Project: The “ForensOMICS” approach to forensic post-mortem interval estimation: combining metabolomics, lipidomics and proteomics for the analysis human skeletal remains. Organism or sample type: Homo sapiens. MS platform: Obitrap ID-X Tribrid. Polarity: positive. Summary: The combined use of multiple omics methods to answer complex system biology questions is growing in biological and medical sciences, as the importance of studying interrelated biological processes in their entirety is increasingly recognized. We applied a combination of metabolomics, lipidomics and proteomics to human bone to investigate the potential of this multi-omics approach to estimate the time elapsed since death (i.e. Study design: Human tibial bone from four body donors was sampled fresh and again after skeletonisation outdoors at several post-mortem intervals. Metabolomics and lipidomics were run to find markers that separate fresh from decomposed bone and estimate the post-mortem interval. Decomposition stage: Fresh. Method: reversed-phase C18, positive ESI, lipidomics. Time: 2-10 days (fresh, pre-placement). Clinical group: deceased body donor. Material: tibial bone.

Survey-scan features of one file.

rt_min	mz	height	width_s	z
7.57	902.6275	4.9e5	7	-
7.57	901.7239	4.4e5	5	-
7.58	756.5957	5.1e5	14	-
7.59	866.6689	4.5e5	10	-
7.59	838.6373	3.9e5	6	-
7.60	971.7617	1.0e6	21	-
7.60	840.6540	8.9e5	12	1
7.60	795.6158	4.5e5	6	-
7.61	766.6183	1.2e6	19	1
7.61	813.6222	4.6e5	16	-
7.61	733.5511	4.6e5	23	-
7.61	914.7564	4.5e5	26	-
7.62	547.4720	1.0e6	8	1
7.63	587.4645	1.0e6	7	-
7.63	915.6896	1.0e6	22	-
7.63	808.5820	8.6e5	5	-
7.63	1006.8268	8.0e5	25	1
7.63	794.6121	6.7e5	19	-
7.63	519.3769	4.9e5	8	-
7.63	1008.8016	4.6e5	13	-
7.63	711.5963	4.1e5	4	-
7.63	717.5219	4.0e5	18	-
7.64	967.7983	2.4e6	23	1
7.64	912.7456	2.2e6	26	-
7.64	738.5878	1.9e6	6	1
7.64	941.7053	1.7e6	23	-
7.64	884.7162	1.5e6	19	1
7.64	782.6126	1.4e6	17	-
7.64	748.5832	1.4e6	6	1
7.64	994.8240	1.1e6	21	1
7.64	822.6818	8.8e5	15	1
7.64	921.6808	7.4e5	22	-
7.64	851.6783	6.7e5	15	-
7.64	741.6063	6.4e5	9	-
7.64	800.5611	5.1e5	16	-
7.64	738.6240	5.0e5	7	1
7.64	801.5843	4.9e5	8	-
7.64	889.6761	4.7e5	12	-
7.64	821.6686	4.5e5	22	-
7.64	793.0643	4.0e5	17	-
7.64	831.6361	4.0e5	8	-
7.65	940.7070	1.2e6	6	-
7.65	1034.8565	4.9e5	14	-
7.65	610.5379	4.6e5	9	-
7.65	588.4679	4.6e5	6	-
7.67	880.7579	8.4e5	10	-
7.67	519.0428	4.1e5	14	-
7.68	850.6753	1.2e6	17	-
7.68	966.7219	1.2e6	13	-
7.68	828.6545	1.1e6	7	1
7.68	970.7682	1.0e6	24	-
7.68	701.5754	8.4e5	4	-
7.68	806.6138	5.7e5	6	-
7.68	700.6080	4.9e5	4	-
7.68	900.6957	4.5e5	7	-
7.68	820.6287	4.5e5	7	-
7.69	1014.8124	7.1e5	15	1
7.70	745.6219	7.9e5	4	-
7.70	1042.8458	6.1e5	20	-
7.70	742.6186	6.1e5	7	-
7.70	638.6082	6.0e5	5	-
7.70	768.5530	5.8e5	3	-
7.70	658.5406	4.9e5	6	-
7.70	622.1051	4.1e5	7	3
7.71	705.0119	5.2e5	32	-
7.72	718.5368	5.5e5	6	-
7.73	1098.0127	1.0e6	4	1
7.73	502.4988	4.5e5	4	-
7.75	854.6701	2.2e6	9	1
7.75	1076.0312	2.1e6	3	1
7.75	726.6240	1.6e6	6	1
7.75	842.7063	1.6e6	8	1
7.75	870.7335	1.5e6	10	1
7.75	770.6135	1.5e6	8	1
7.75	942.7383	1.4e6	13	-
7.75	698.5928	1.3e6	8	1
7.75	583.5772	1.1e6	6	1
7.75	740.6047	9.7e5	7	-
7.75	714.5878	7.6e5	7	1
7.75	1040.8321	7.3e5	16	1
7.75	928.7596	7.3e5	15	1
7.75	952.8107	7.2e5	19	-
7.75	900.7294	6.8e5	18	1
7.75	799.6819	6.6e5	15	-
7.75	830.6340	6.5e5	7	-
7.75	686.5568	5.9e5	4	-
7.75	684.5622	5.1e5	7	-
7.75	847.6597	4.6e5	6	-
7.75	853.6551	4.5e5	18	-
7.75	1053.7691	4.3e5	15	-
7.75	1150.9916	4.0e5	3	-
7.75	795.6160	4.0e5	4	-
7.76	610.1839	2.4e6	5	1
7.76	731.5426	7.5e5	6	-
7.76	1004.8122	5.8e5	16	1
7.76	765.6064	5.3e5	7	-
7.76	769.6374	5.0e5	18	-
7.76	1068.8636	4.1e5	15	-
7.76	976.7434	4.1e5	6	-
7.76	923.6360	4.0e5	8	-
